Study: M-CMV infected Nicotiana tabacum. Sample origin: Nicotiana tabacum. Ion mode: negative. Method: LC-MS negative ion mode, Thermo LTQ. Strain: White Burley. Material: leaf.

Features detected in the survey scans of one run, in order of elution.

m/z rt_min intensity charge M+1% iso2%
390.4 4.03 9.9e2 - - -
173.1 4.04 4.0e3 - - -
474.4 4.04 3.9e3 1 33 -
967.4 4.04 1.7e3 1 58 -
455.1 4.04 1.2e3 - - -
835.3 4.04 1.2e3 1 50 -
391.3 4.04 1.1e3 - - -
326.5 4.04 8.4e2 - - -
515.4 4.04 7.3e2 - - -
642.4 4.04 7.0e2 - - -
725.3 4.04 6.9e2 - - -
673.4 4.05 1.8e3 - - -
491.3 4.05 1.5e3 - - -
499.2 4.05 1.2e3 - - -
430.1 4.05 1.1e3 - - -
500.2 4.05 9.9e2 - - -
597.4 4.05 8.4e2 - - -
433.6 4.05 7.3e2 - - -
722.9 4.05 6.8e2 - - -
395.3 4.05 4.8e3 1 16 -
501.1 4.05 9.2e2 - - -
430.6 4.05 9.1e2 - - -
517.2 4.06 2.6e3 1 41 -
457.2 4.06 2.1e3 - - -
440.4 4.06 1.3e3 - - -
478.4 4.06 1.1e3 - - -
837.4 4.06 1.1e3 - - -
334.8 4.06 1.1e3 - - -
661.3 4.06 9.4e2 - - -
466.6 4.06 7.1e2 - - -
670.4 4.06 6.9e2 - - -
898.4 4.06 6.8e2 - - -
285.2 4.07 3.3e3 1 25 -
599.4 4.07 1.3e3 1 52 -
492.5 4.07 1.1e3 - - -
280.3 4.07 7.2e2 - - -
265.1 4.08 2.7e3 - - -
264.4 4.08 1.5e3 - - -
272.5 4.08 1.5e3 - - -
267.0 4.08 1.3e3 - - -
651.4 4.08 1.1e3 - - -
401.1 4.08 1.1e3 - - -
446.8 4.08 1.0e3 - - -
849.6 4.08 7.5e2 - - -
477.3 4.08 7.3e2 - - -
348.3 4.08 7.3e2 - - -
453.3 4.08 6.8e2 - - -
998.7 4.09 5.2e3 - - -
323.1 4.09 2.0e3 - - -
303.2 4.09 2.0e3 - - -
769.4 4.09 1.3e3 1 66 -
313.4 4.09 1.2e3 - - -
407.3 4.09 7.7e2 - - -
340.3 4.09 7.5e2 - - -
657.3 4.09 7.2e2 - - -
275.1 4.09 7.0e2 - - -
578.9 4.09 6.9e2 - - -
282.1 4.09 1.2e3 - - -
400.4 4.09 1.2e3 - - -
365.4 4.09 1.2e3 - - -
535.3 4.09 1.1e3 - - -
356.6 4.09 1.1e3 - - -
384.3 4.09 9.6e2 - - -
490.8 4.09 9.2e2 - - -
585.1 4.09 8.9e2 - - -
464.7 4.09 6.7e2 - - -
715.0 4.10 3.2e3 - - -
471.4 4.10 1.8e3 - - -
351.1 4.10 1.1e3 - - -
759.4 4.10 9.9e2 - - -
525.8 4.10 7.9e2 - - -
448.6 4.10 7.7e2 - - -
417.2 4.10 7.4e2 - - -
335.2 4.11 3.1e3 - - -
370.6 4.11 1.0e3 - - -
399.2 4.11 1.0e3 - - -
364.7 4.11 9.6e2 - - -
582.8 4.11 9.2e2 - - -
440.5 4.11 7.5e2 - - -
127.0 4.12 4.2e3 - - -
250.6 4.12 3.6e3 - - -
236.6 4.12 1.6e3 - - -
569.1 4.12 1.1e3 1 53 -
273.0 4.12 1.1e3 - - -
418.1 4.12 8.4e2 - - -
584.7 4.12 6.6e2 - - -
114.1 4.13 2.9e3 - - -
206.3 4.13 1.3e3 - - -
375.2 4.13 1.1e3 - - -
459.3 4.13 1.0e3 1 48 -
386.7 4.13 9.7e2 - - -
364.4 4.13 9.0e2 - - -
561.2 4.13 8.3e2 - - -
398.1 4.13 7.0e2 - - -
521.0 4.13 4.7e3 1 23 -
587.0 4.13 3.3e3 - - -
369.3 4.13 1.9e3 - - -
217.1 4.13 1.1e3 - - -
498.6 4.13 1.0e3 - - -
613.5 4.13 8.7e2 - - -
414.7 4.13 8.6e2 - - -
705.3 4.13 6.9e2 - - -
734.8 4.13 6.8e2 - - -
325.3 4.14 4.1e3 - - -
263.2 4.14 3.2e3 - - -
347.2 4.14 1.2e3 - - -
447.3 4.14 1.1e3 - - -
712.5 4.14 9.7e2 - - -
635.6 4.14 8.9e2 - - -
397.1 4.14 7.1e2 - - -
111.2 4.15 2.9e3 - - -
357.1 4.15 1.8e3 - - -
311.3 4.15 1.1e3 - - -
479.1 4.15 9.9e2 - - -
849.3 4.16 3.9e3 1 56 15
733.3 4.16 3.2e3 - - -
345.3 4.16 1.7e3 - - -
888.5 4.16 1.2e3 - - -
435.2 4.16 1.2e3 - - -
911.2 4.16 9.2e2 - - -
533.1 4.16 8.5e2 - - -
441.3 4.16 6.7e2 - - -
204.1 4.16 5.7e3 - - -
843.3 4.16 4.2e3 1 40 -
218.0 4.16 1.7e3 - - -
867.3 4.16 1.0e3 - - -
450.3 4.16 8.1e2 - - -
312.2 4.16 8.0e2 - - -
106.4 4.17 6.1e3 - - -
365.2 4.17 5.3e3 - - -
316.4 4.17 2.3e3 - - -
388.6 4.17 1.6e3 - - -
252.1 4.17 7.3e2 - - -
867.8 4.17 6.9e2 - - -
367.3 4.18 1.3e3 - - -
699.5 4.18 1.2e3 - - -
154.2 4.19 5.3e3 - - -
390.2 4.19 2.5e3 - - -
389.1 4.19 1.8e3 - - -
212.2 4.19 1.5e3 - - -
700.8 4.19 1.4e3 - - -
676.8 4.19 1.0e3 - - -
652.4 4.19 1.0e3 - - -
448.7 4.19 9.1e2 - - -
541.5 4.19 7.9e2 - - -
513.0 4.19 7.0e2 - - -
605.2 4.19 6.8e2 - - -
144.2 4.19 4.5e3 - - -
281.3 4.19 4.0e3 1 32 -
489.4 4.19 2.5e3 1 35 -
469.3 4.19 1.1e3 - - -
871.5 4.19 8.9e2 - - -
295.3 4.19 8.7e2 - - -
465.2 4.19 8.7e2 - - -
208.1 4.19 8.6e2 - - -
296.5 4.19 8.0e2 - - -
613.1 4.19 6.7e2 - - -
323.3 4.20 4.4e3 1 23 -
215.1 4.20 2.4e3 - - -
411.2 4.20 2.0e3 - - -
405.3 4.20 1.8e3 - - -
251.0 4.20 1.6e3 - - -
801.2 4.20 8.4e2 - - -
763.7 4.20 8.2e2 - - -
723.1 4.20 6.8e2 - - -
392.7 4.21 1.4e3 - - -
190.5 4.21 1.3e3 - - -
406.4 4.21 8.7e2 - - -
315.2 4.22 1.5e3 - - -
455.4 4.22 9.6e2 - - -
493.3 4.22 8.2e2 - - -
783.5 4.22 6.8e2 - - -
515.0 4.22 6.7e2 - - -
231.0 4.23 1.6e3 - - -
265.0 4.23 1.6e3 - - -
287.0 4.23 1.0e3 - - -
383.3 4.23 7.1e2 - - -
467.4 4.23 2.2e3 - - -
357.2 4.23 2.0e3 - - -
427.3 4.23 1.9e3 1 38 26
833.3 4.23 1.6e3 - - -
271.3 4.23 1.4e3 - - -
176.2 4.23 1.1e3 - - -
669.3 4.23 9.2e2 - - -
662.4 4.23 9.1e2 - - -
377.2 4.23 8.8e2 - - -
397.0 4.23 8.6e2 - - -
463.3 4.23 8.5e2 - - -
646.4 4.23 7.9e2 - - -
682.5 4.23 6.7e2 - - -
434.2 4.24 1.3e3 - - -
376.4 4.24 1.3e3 - - -
578.4 4.24 9.5e2 - - -
641.6 4.24 9.4e2 1 63 -
301.2 4.24 8.7e2 - - -
421.2 4.24 8.0e2 - - -
289.2 4.24 8.0e2 - - -
365.6 4.24 7.5e2 - - -
630.5 4.24 7.1e2 - - -
503.2 4.24 7.0e2 - - -
819.5 4.25 2.6e3 - - -
433.1 4.25 2.3e3 - - -
417.1 4.25 1.7e3 - - -
366.3 4.25 1.1e3 - - -
259.0 4.25 9.1e2 - - -
369.2 4.25 8.9e2 - - -
211.9 4.25 8.1e2 - - -
521.3 4.25 8.1e2 - - -
585.1 4.25 7.7e2 - - -
395.1 4.25 7.3e2 - - -
111.1 4.26 2.8e3 - - -
341.1 4.26 1.6e3 - - -
86.1 4.26 1.2e3 - - -
282.4 4.26 1.1e3 - - -
418.1 4.26 9.7e2 - - -
258.5 4.26 8.7e2 - - -
263.1 4.26 8.2e2 - - -
252.4 4.26 8.2e2 - - -
536.3 4.26 6.7e2 - - -
273.1 4.26 3.8e3 - - -
371.2 4.26 1.8e3 - - -
364.6 4.26 8.4e2 - - -
353.1 4.26 8.3e2 - - -
236.2 4.27 2.3e3 - - -
356.5 4.27 2.1e3 - - -
326.3 4.27 1.8e3 - - -
293.2 4.27 1.3e3 - - -
455.0 4.27 9.8e2 1 47 -
730.3 4.27 7.4e2 - - -
325.2 4.28 4.1e3 - - -
689.4 4.28 1.8e3 1 42 -
238.5 4.28 9.7e2 - - -
647.4 4.28 8.1e2 - - -
382.7 4.28 6.7e2 - - -
153.1 4.29 4.9e3 - - -
215.0 4.29 2.3e3 1 25 -
517.5 4.29 2.0e3 - - -
586.9 4.29 1.1e3 - - -
500.9 4.29 9.9e2 - - -
432.8 4.29 9.9e2 - - -
411.1 4.29 8.6e2 - - -
240.0 4.29 7.6e2 - - -
335.3 4.30 2.5e3 - - -
321.2 4.30 2.4e3 1 28 -
541.4 4.30 2.4e3 1 40 -
220.3 4.30 1.1e3 - - -
820.6 4.30 1.0e3 - - -
386.9 4.30 7.2e2 - - -
480.8 4.30 6.7e2 - - -
144.2 4.30 3.3e3 - - -
618.5 4.30 3.1e3 1 56 19
450.5 4.30 8.0e2 - - -
807.4 4.31 2.0e3 - - -
451.4 4.31 1.7e3 1 44 -
272.4 4.31 1.5e3 - - -
966.7 4.31 1.3e3 - - -
337.2 4.31 1.1e3 - - -
965.5 4.31 1.1e3 - - -
638.1 4.31 8.7e2 - - -
250.8 4.32 3.4e3 - - -
98.2 4.32 2.6e3 - - -
120.2 4.32 2.3e3 - - -
266.9 4.32 1.4e3 - - -
464.9 4.32 1.1e3 - - -
770.7 4.32 9.9e2 - - -
280.4 4.32 8.6e2 - - -
524.6 4.32 7.0e2 - - -
368.9 4.32 6.7e2 - - -
715.1 4.33 3.2e3 - - -
106.3 4.33 2.8e3 - - -
373.1 4.33 1.5e3 1 40 -
559.5 4.33 1.0e3 - - -
176.1 4.33 9.9e2 - - -
388.1 4.33 7.8e2 - - -
634.8 4.33 7.1e2 - - -
681.1 4.33 7.0e2 - - -
815.8 4.34 1.4e3 - - -
413.1 4.34 9.8e2 - - -
696.5 4.34 7.7e2 - - -
589.5 4.34 7.4e2 - - -
382.9 4.35 5.2e3 - - -
643.4 4.35 4.7e3 1 33 13
568.7 4.35 1.5e3 - - -
367.2 4.35 1.2e3 - - -
314.4 4.35 9.1e2 - - -
586.2 4.35 8.9e2 - - -
627.5 4.35 8.2e2 - - -
563.5 4.35 7.4e2 - - -
848.4 4.35 6.7e2 1 79 -
257.1 4.35 2.3e3 - - -
449.3 4.35 1.3e3 - - -
443.2 4.35 7.0e2 - - -
435.3 4.36 4.2e3 1 29 -
272.7 4.36 2.4e3 - - -
656.5 4.36 8.4e2 - - -
396.3 4.36 8.4e2 - - -
465.4 4.36 8.2e2 - - -
713.9 4.36 7.1e2 - - -
577.4 4.36 6.9e2 - - -
252.1 4.36 6.7e2 - - -
228.9 4.37 4.4e3 - - -
250.4 4.37 3.1e3 - - -
162.1 4.37 2.0e3 - - -
445.4 4.37 1.4e3 - - -
687.4 4.37 1.2e3 1 52 -
742.5 4.37 8.0e2 - - -
531.5 4.37 6.7e2 - - -
835.4 4.38 4.5e3 1 53 -
761.4 4.38 1.8e3 1 45 -
959.6 4.38 1.6e3 - - -
663.5 4.38 9.1e2 - - -
412.5 4.38 8.6e2 - - -
339.2 4.38 8.2e2 - - -
312.4 4.38 7.1e2 - - -
715.2 4.39 5.0e3 - - -
371.2 4.39 4.6e3 1 27 -
819.3 4.39 4.5e3 1 35 -
350.5 4.39 1.4e3 - - -
323.2 4.39 1.2e3 - - -
454.9 4.39 8.6e2 - - -
817.6 4.39 7.8e2 - - -
589.2 4.39 6.9e2 - - -
506.6 4.39 6.9e2 - - -
399.3 4.39 2.6e3 - - -
554.6 4.39 9.7e2 - - -
434.8 4.40 2.6e3 - - -
251.1 4.40 1.8e3 - - -
311.2 4.40 1.7e3 - - -
206.3 4.40 1.1e3 - - -
580.6 4.40 8.6e2 - - -
533.4 4.40 8.3e2 - - -
697.1 4.40 8.3e2 1 59 -
413.0 4.41 5.2e3 1 33 -
365.1 4.41 4.3e3 1 32 -
367.2 4.41 2.3e3 1 26 -
521.5 4.41 2.0e3 - - -
681.5 4.41 1.9e3 - - -
409.3 4.41 1.6e3 - - -
518.7 4.41 1.4e3 - - -
704.6 4.41 1.3e3 - - -
444.4 4.41 1.1e3 - - -
359.2 4.41 1.0e3 - - -
516.1 4.41 9.8e2 - - -
534.8 4.41 9.8e2 - - -
532.5 4.41 9.7e2 - - -
808.6 4.41 8.9e2 - - -
565.3 4.41 8.2e2 - - -
847.4 4.42 2.6e3 1 75 -
669.6 4.42 1.0e3 - - -
670.6 4.42 9.5e2 - - -
410.4 4.42 8.4e2 - - -
931.6 4.42 7.9e2 1 57 -
567.1 4.42 7.3e2 - - -
863.4 4.43 3.1e3 1 87 -
847.3 4.43 2.9e3 1 67 -
671.6 4.43 2.9e3 1 48 -
341.2 4.43 2.2e3 - - -
228.4 4.43 1.8e3 - - -
862.5 4.43 1.7e3 - - -
886.1 4.43 1.5e3 - - -
869.4 4.43 1.3e3 1 42 -
591.4 4.43 1.2e3 - - -
535.3 4.43 1.1e3 - - -
538.8 4.43 9.4e2 - - -
106.3 4.43 4.8e3 - - -
349.3 4.43 3.1e3 - - -
425.3 4.43 2.0e3 1 34 -
618.7 4.43 2.0e3 - - -
841.6 4.43 1.7e3 1 60 -
838.3 4.43 1.2e3 1 52 -
908.7 4.43 1.0e3 - - -
907.6 4.43 8.8e2 - - -
402.0 4.44 3.0e3 - - -
454.4 4.44 1.7e3 - - -
411.2 4.44 1.3e3 - - -
930.7 4.44 1.0e3 - - -
326.6 4.44 7.6e2 - - -
952.2 4.44 6.9e2 - - -
715.2 4.45 4.8e3 1 42 17
569.8 4.45 1.7e3 - - -
335.3 4.45 9.2e2 - - -
737.3 4.45 7.0e2 - - -
306.5 4.45 7.0e2 - - -
465.3 4.46 3.4e3 - - -
569.2 4.46 2.7e3 - - -
232.1 4.46 1.5e3 - - -
416.5 4.46 7.3e2 - - -
597.2 4.46 6.9e2 - - -
362.3 4.46 3.0e3 1 31 -
375.3 4.46 2.2e3 1 35 -
317.3 4.46 1.8e3 - - -
372.4 4.46 1.3e3 - - -
389.1 4.46 1.3e3 - - -
415.1 4.46 9.9e2 - - -
377.3 4.46 8.6e2 - - -
437.2 4.47 1.2e3 - - -
237.1 4.47 1.0e3 - - -
683.6 4.47 8.9e2 - - -
378.4 4.47 7.9e2 - - -
729.8 4.47 7.5e2 - - -
